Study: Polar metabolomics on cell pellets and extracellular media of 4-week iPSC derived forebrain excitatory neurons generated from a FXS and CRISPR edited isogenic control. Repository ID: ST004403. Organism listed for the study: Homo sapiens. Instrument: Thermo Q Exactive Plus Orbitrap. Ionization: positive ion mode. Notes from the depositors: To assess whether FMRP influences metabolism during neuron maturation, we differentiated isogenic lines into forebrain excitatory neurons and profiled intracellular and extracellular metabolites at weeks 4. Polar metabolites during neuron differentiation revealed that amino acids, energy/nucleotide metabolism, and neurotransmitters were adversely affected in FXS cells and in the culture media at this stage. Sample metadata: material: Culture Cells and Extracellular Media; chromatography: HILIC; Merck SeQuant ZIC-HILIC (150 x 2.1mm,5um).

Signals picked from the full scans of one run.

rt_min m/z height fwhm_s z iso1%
7.95 130.098 7.7e4 11 - -
7.95 241.180 6.2e4 11 - -
7.97 355.097 4.8e5 14 1 18
7.97 333.116 3.0e5 14 1 20
7.97 184.079 3.0e5 17 - -
7.97 88.113 2.3e5 66 - -
7.97 154.098 2.1e5 73 - -
7.97 156.140 2.0e5 6 - -
7.97 254.021 1.9e5 17 - -
7.97 405.021 1.7e5 18 - -
7.97 151.097 1.6e5 60 - -
7.97 411.128 1.5e5 18 - -
7.97 532.148 1.3e5 13 - -
7.97 96.064 1.2e5 21 - -
7.97 175.098 1.2e5 87 - -
7.97 84.056 1.1e5 76 - -
7.97 756.104 1.0e5 7 - -
7.97 133.097 1.0e5 70 - -
7.97 167.090 1.0e5 62 - -
7.97 181.108 8.7e4 37 - -
7.97 183.096 7.6e4 14 - -
7.97 544.118 7.1e4 14 - -
8.00 369.061 5.3e5 20 1 17
8.00 113.071 4.6e5 96 - -
8.00 391.043 4.2e5 14 - -
8.00 238.067 1.5e5 11 - -
8.00 255.018 1.2e5 30 - -
8.00 569.111 1.2e5 10 1 53
8.00 405.199 9.6e4 9 - -
8.00 186.149 7.8e4 31 - -
8.00 228.171 7.3e4 24 - -
8.00 112.078 6.9e4 16 - -
8.00 113.091 6.4e4 29 - -
8.00 199.987 6.0e4 19 - -
8.02 181.028 1.5e5 16 - -
8.02 158.118 1.4e5 162 - -
8.02 341.123 1.2e5 13 - -
8.02 105.045 1.2e5 86 - -
8.02 140.002 1.0e5 13 - -
8.02 244.079 9.6e4 14 - -
8.02 407.017 9.4e4 9 - -
8.02 143.019 9.2e4 7 - -
8.02 193.095 9.0e4 11 - -
8.02 167.048 8.7e4 11 - -
8.02 199.057 8.7e4 13 - -
8.02 269.211 7.2e4 10 - -
8.02 371.073 7.0e4 11 - -
8.02 188.093 6.2e4 11 - -
8.02 178.108 4.9e4 26 - -
8.05 165.051 5.3e5 14 - -
8.05 137.082 3.0e5 73 - -
8.05 184.046 1.9e5 16 - -
8.05 213.123 8.3e4 74 - -
8.05 259.190 7.5e4 24 - -
8.05 133.037 7.5e4 11 - -
8.05 239.128 5.8e4 10 - -
8.07 156.056 2.1e5 20 - -
8.07 219.073 2.1e5 20 - -
8.07 134.071 1.9e5 59 - -
8.07 318.130 1.2e5 13 - -
8.07 219.085 9.8e4 18 - -
8.07 128.144 9.4e4 72 - -
8.07 237.196 8.3e4 21 - -
8.07 184.108 6.9e4 20 - -
8.07 234.149 6.8e4 9 - -
8.07 280.169 6.7e4 24 - -
8.07 137.107 5.6e4 24 - -
8.07 239.014 5.1e4 10 - -
8.09 209.033 3.3e5 34 - -
8.09 127.050 1.4e5 72 - -
8.09 112.059 1.1e5 33 - -
8.09 251.989 1.1e5 30 - -
8.09 85.040 9.1e4 40 - -
8.09 180.979 6.6e4 7 - -
8.09 173.082 4.8e4 14 - -
8.12 159.149 5.8e5 17 1 14
8.12 216.015 1.9e5 24 - -
8.12 218.039 1.4e5 19 - -
8.12 165.001 1.2e5 13 - -
8.12 169.986 7.8e4 7 - -
8.12 153.066 6.7e4 92 - -
8.14 130.050 4.7e5 13 - -
8.14 126.022 1.6e5 9 - -
8.14 211.029 1.5e5 31 - -
8.16 147.077 5.5e5 11 - -
8.16 146.092 3.4e5 14 - -
8.16 142.123 2.0e5 36 - -
8.16 108.056 1.3e5 63 - -
8.16 168.113 9.7e4 53 - -
8.16 268.104 7.6e4 33 - -
8.16 171.077 7.2e4 17 - -
8.16 71.061 6.8e4 16 - -
8.16 216.067 6.3e4 16 - -
8.16 258.031 5.6e4 9 - -
8.19 70.066 5.7e5 16 - -
8.19 368.069 8.0e4 13 - -
8.19 165.102 6.9e4 57 - -
8.19 154.087 6.5e4 23 - -
8.19 154.134 5.4e4 10 - -
8.21 731.164 3.0e5 13 1 38
8.21 168.102 6.8e4 17 - -
8.21 91.095 5.2e4 19 - -
8.21 205.086 4.4e4 16 - -
8.24 97.040 2.1e5 79 - -
8.24 354.076 1.6e5 11 - -
8.24 196.057 1.1e5 14 - -
8.24 542.157 1.0e5 14 - -
8.24 344.050 6.8e4 10 - -
8.24 325.113 6.6e4 10 - -
8.24 366.032 4.6e4 10 - -
8.26 87.056 3.9e5 17 - -
8.26 155.043 2.1e5 10 - -
8.26 360.150 2.1e5 13 - -
8.26 167.082 8.2e4 86 - -
8.26 387.075 6.6e4 13 - -
8.26 184.133 6.6e4 49 - -
8.26 310.100 6.4e4 9 - -
8.28 387.087 2.2e5 14 - -
8.28 519.142 2.0e5 11 - -
8.28 116.035 9.9e4 11 - -
8.28 331.060 9.9e4 9 - -
8.28 586.214 9.8e4 10 - -
8.28 332.081 8.2e4 16 - -
8.28 309.066 7.9e4 6 - -
8.28 85.029 5.8e4 14 - -
8.28 99.075 5.3e4 27 - -
8.28 400.244 4.1e4 14 - -
8.28 198.128 3.9e4 13 - -
8.31 192.999 1.2e5 14 - -
8.31 126.128 6.2e4 13 - -
8.31 113.035 5.4e4 24 - -
8.33 388.181 1.4e5 16 - -
8.33 199.007 7.5e4 14 - -
8.33 186.944 7.4e4 16 - -
8.33 195.023 7.1e4 11 - -
8.33 217.017 6.9e4 13 - -
8.33 200.165 6.6e4 31 - -
8.33 165.071 5.9e4 11 - -
8.33 154.123 5.3e4 19 - -
8.36 144.928 1.9e5 16 - -
8.36 185.092 8.3e4 72 - -
8.36 141.077 6.5e4 34 - -
8.36 215.158 5.9e4 16 - -
8.38 122.007 1.2e5 13 - -
8.38 240.033 9.3e4 10 - -
8.38 120.973 8.1e4 10 - -
8.38 120.045 7.5e4 7 - -
8.38 195.113 5.3e4 9 - -
8.38 258.031 4.8e4 6 - -
8.40 267.097 1.2e5 10 - -
8.40 137.984 6.0e4 17 - -
8.40 436.342 4.5e4 34 - -
8.45 180.062 1.9e5 23 - -
8.45 269.211 6.2e4 16 - -
8.45 225.016 5.9e4 6 - -
8.45 120.004 5.2e4 13 - -
8.45 199.987 4.4e4 10 - -
8.45 239.128 4.2e4 13 - -
8.48 210.072 1.9e5 23 - -
8.48 327.065 1.5e5 11 - -
8.48 142.061 7.5e4 76 - -
8.48 492.130 7.3e4 9 - -
8.48 432.095 7.2e4 19 - -
8.50 305.071 1.1e5 11 - -
8.50 192.102 5.1e4 29 - -
8.50 280.162 4.9e4 10 - -
8.52 76.040 2.5e5 14 - -
8.52 165.988 2.2e5 17 - -
8.52 100.051 1.9e5 125 - -
8.52 91.030 1.5e5 149 - -
8.52 110.076 1.4e5 16 - -
8.52 115.051 1.1e5 50 - -
8.52 266.060 6.6e4 11 - -
8.52 140.071 6.4e4 33 - -
8.52 313.176 6.0e4 10 - -
8.52 177.077 5.6e4 9 - -
8.52 213.094 5.4e4 43 - -
8.52 146.060 5.3e4 11 - -
8.52 184.079 4.8e4 16 - -
8.55 382.068 4.5e5 14 1 14
8.55 152.082 2.6e5 82 - -
8.55 338.104 2.6e5 11 1 28
8.55 367.165 2.6e5 16 - -
8.55 290.066 2.6e5 11 - -
8.55 404.063 2.6e5 14 - -
8.55 148.061 2.4e5 10 - -
8.55 149.082 2.1e5 93 - -
8.55 214.067 2.1e5 14 - -
8.55 317.039 2.0e5 13 - -
8.55 244.078 2.0e5 14 - -
8.55 274.088 2.0e5 13 - -
8.55 360.086 1.7e5 11 - -
8.55 339.021 1.6e5 14 - -
8.55 115.088 1.6e5 14 - -
8.55 364.121 1.6e5 16 - -
8.55 260.055 1.5e5 13 - -
8.55 361.101 1.5e5 17 - -
8.55 582.273 1.3e5 73 - -
8.55 88.058 1.3e5 11 - -
8.55 249.039 1.3e5 11 - -
8.55 197.041 1.1e5 10 - -
8.55 177.113 1.0e5 90 - -
8.55 283.089 9.2e4 19 - -
8.55 319.035 8.8e4 14 - -
8.55 121.084 8.4e4 39 - -
8.55 155.093 7.8e4 49 - -
8.55 96.056 7.4e4 49 - -
8.55 188.093 7.0e4 46 - -
8.55 708.511 6.9e4 33 - -
8.55 142.948 5.8e4 46 - -
8.55 75.094 5.6e4 42 - -
8.55 132.150 5.6e4 16 - -
8.55 204.088 5.4e4 10 - -
8.55 197.129 4.2e4 17 - -
8.57 101.071 4.8e5 89 - -
8.57 99.056 4.3e5 130 - -
8.57 126.066 4.0e5 125 - -
8.57 135.067 2.7e5 13 - -
8.57 271.022 2.6e5 14 - -
8.57 260.072 2.1e5 20 - -
8.57 110.068 1.8e5 11 - -
8.57 445.165 1.6e5 11 - -
8.57 184.027 1.6e5 10 - -
8.57 252.049 1.4e5 17 - -
8.57 251.054 1.3e5 22 - -
8.57 203.052 1.2e5 11 - -
8.57 296.070 1.2e5 14 - -
8.57 128.032 1.0e5 7 - -
8.57 226.050 9.7e4 23 - -
8.57 228.171 8.4e4 88 - -
8.57 199.108 7.5e4 26 - -
8.57 191.040 7.0e4 14 - -
8.57 206.067 6.2e4 37 - -
8.57 81.070 6.0e4 24 - -
8.57 405.199 5.9e4 19 - -
8.57 110.057 5.8e4 7 - -
8.57 152.107 5.0e4 26 - -
8.57 341.016 5.0e4 11 - -
8.59 175.119 1.9e5 36 - -
8.59 398.045 1.7e5 13 - -
8.59 82.053 1.7e5 16 - -
8.59 509.093 1.6e5 13 - -
8.59 600.284 1.3e5 27 - -
8.59 455.186 1.1e5 11 - -
8.59 156.097 9.9e4 16 - -
8.59 193.109 7.9e4 64 - -
8.59 176.093 7.8e4 44 - -
8.59 230.045 7.4e4 9 - -
8.59 275.104 7.3e4 14 - -
8.59 225.033 6.7e4 17 - -
8.59 291.640 6.5e4 20 - -
8.59 525.070 6.5e4 9 - -
8.59 178.063 6.3e4 13 - -
8.59 180.138 5.8e4 22 - -
8.59 503.076 5.4e4 7 - -
8.59 178.108 5.4e4 26 - -
8.59 166.123 4.3e4 49 - -
8.62 110.068 1.6e5 14 - -
8.62 156.059 1.1e5 16 - -
8.62 257.041 8.7e4 14 - -
8.62 202.108 7.5e4 72 - -
8.62 331.965 6.7e4 16 - -
8.62 171.077 5.4e4 24 - -
8.62 182.081 4.3e4 20 - -
8.64 271.143 8.1e4 27 - -
8.64 255.018 7.4e4 36 - -
8.64 113.083 6.3e4 10 - -
8.67 263.146 8.4e4 32 - -
8.67 144.077 6.8e4 103 - -
8.67 110.097 5.0e4 78 - -
8.67 128.090 4.8e4 16 - -
8.67 150.078 4.6e4 11 - -
8.69 184.074 1.9e5 14 - -
8.69 367.121 1.2e5 11 - -
8.69 148.133 1.1e5 10 - -
8.69 299.020 7.8e4 19 - -
8.69 251.160 7.1e4 40 - -
8.69 326.280 4.7e4 47 - -
8.71 198.085 4.4e5 12 - -
8.71 159.076 4.1e5 12 - -
8.71 89.108 2.9e5 100 - -
8.71 209.038 1.3e5 13 - -
8.71 214.059 8.8e4 9 - -
8.71 168.012 7.5e4 17 - -
8.71 186.149 5.6e4 19 - -
8.71 365.207 5.5e4 37 - -
8.71 150.092 4.1e4 12 - -
8.74 176.103 4.1e5 12 - -
8.74 178.009 9.0e4 7 - -
8.74 225.016 8.4e4 16 - -
8.74 157.083 7.4e4 12 - -
8.74 171.996 5.5e4 6 - -
8.74 136.112 4.7e4 40 - -
8.74 89.060 3.7e4 19 - -
8.76 182.022 1.6e5 10 - -
8.76 189.994 1.3e5 12 - -
8.76 138.058 7.5e4 9 - -
8.76 221.075 6.4e4 33 - -
8.76 159.996 6.0e4 10 - -
8.76 185.165 5.5e4 16 - -
8.76 189.113 4.2e4 23 - -
8.76 225.196 3.7e4 13 - -
8.79 436.342 6.6e4 55 - -
8.79 236.165 5.7e4 55 - -
8.79 175.123 5.3e4 19 - -
8.79 172.112 5.1e4 13 - -
8.79 238.180 4.2e4 7 - -
8.79 212.165 3.9e4 14 - -
8.81 98.097 4.5e5 204 - -
8.81 146.165 4.0e5 96 - -
8.81 160.181 8.3e4 65 - -
8.81 186.961 7.8e4 73 - -
8.81 174.113 7.0e4 62 - -
8.81 400.244 5.6e4 40 - -
8.81 208.170 4.2e4 14 - -
8.81 309.227 4.2e4 16 - -
8.83 187.108 7.0e4 134 - -
8.83 178.036 5.6e4 40 - -
8.83 198.128 5.3e4 39 - -
8.83 185.184 5.2e4 13 - -
8.83 116.082 4.5e4 14 - -
8.86 251.989 7.3e4 23 - -
8.86 222.023 5.4e4 17 - -
8.86 151.035 4.2e4 27 - -
8.86 164.107 4.0e4 13 - -
8.88 203.956 5.4e4 23 - -
8.88 136.950 5.4e4 19 - -
8.88 140.021 5.3e4 12 - -
8.88 212.033 4.5e4 17 - -
8.88 203.184 4.4e4 22 - -
8.91 708.511 7.3e4 22 - -
8.91 240.181 6.1e4 62 - -
8.91 160.902 4.8e4 14 - -
8.91 191.180 4.5e4 19 - -
8.91 223.169 3.8e4 13 - -
8.93 218.114 5.6e5 13 - -
8.93 168.069 5.3e5 12 - -
8.93 156.991 4.5e5 6 - -
8.93 132.066 4.2e5 6 - -
8.93 143.118 3.3e5 6 - -
8.93 101.108 2.8e5 6 - -
8.93 170.081 2.2e5 6 - -
8.93 102.067 2.2e5 6 - -
8.93 124.041 2.1e5 67 - -
8.93 114.128 2.0e5 6 - -
8.93 129.139 1.6e5 36 - -
8.93 108.056 1.6e5 20 - -
8.93 117.066 1.5e5 14 - -
8.93 99.067 1.0e5 80 - -
8.93 101.060 9.7e4 56 - -
8.93 184.108 8.6e4 55 - -
8.93 187.144 8.5e4 19 - -
8.93 168.946 8.1e4 22 - -
8.93 161.092 8.0e4 10 - -
8.93 141.077 7.9e4 19 - -
8.93 204.088 7.5e4 19 - -
8.93 127.062 7.5e4 45 - -
8.93 185.129 7.4e4 9 - -
8.93 117.139 6.9e4 30 - -
8.93 393.297 6.3e4 12 - -
8.93 268.104 5.8e4 26 - -
8.93 180.113 5.0e4 13 - -
8.93 146.060 4.6e4 10 - -
8.93 71.061 4.4e4 10 - -
8.93 133.061 4.3e4 12 - -
8.93 113.091 4.0e4 17 - -
8.95 296.098 1.1e5 12 - -
8.95 240.033 9.5e4 23 - -
8.95 216.015 8.0e4 29 - -
8.95 226.937 7.5e4 14 - -
8.95 262.015 5.0e4 17 - -
8.95 81.070 4.5e4 24 - -
8.95 145.934 4.2e4 24 - -
8.98 122.007 1.8e5 27 - -
8.98 218.039 1.1e5 26 - -
8.98 202.922 9.2e4 17 - -
8.98 234.918 7.2e4 22 - -
8.98 221.003 5.7e4 10 - -
9.00 144.928 2.8e5 26 - -
9.00 219.073 1.0e5 23 - -
9.00 258.031 5.6e4 17 - -
9.00 195.974 4.3e4 12 - -
9.00 200.128 3.5e4 12 - -
9.00 219.989 2.9e4 7 - -
9.03 120.973 1.4e5 22 - -
9.03 137.984 1.2e5 26 - -
9.03 82.014 7.1e4 59 - -
9.03 78.956 6.2e4 23 - -
9.05 186.944 1.8e5 23 - -
9.05 197.009 6.6e4 17 - -
9.05 181.031 6.1e4 22 - -
9.05 101.035 5.7e4 32 - -
9.05 140.959 5.5e4 7 - -
9.05 275.976 5.4e4 10 - -
9.05 162.929 4.6e4 22 - -
9.05 215.158 4.0e4 16 - -
9.05 164.930 3.8e4 6 - -
9.05 405.199 3.5e4 7 - -
9.07 163.033 7.5e4 20 - -
9.07 298.053 6.0e4 20 - -
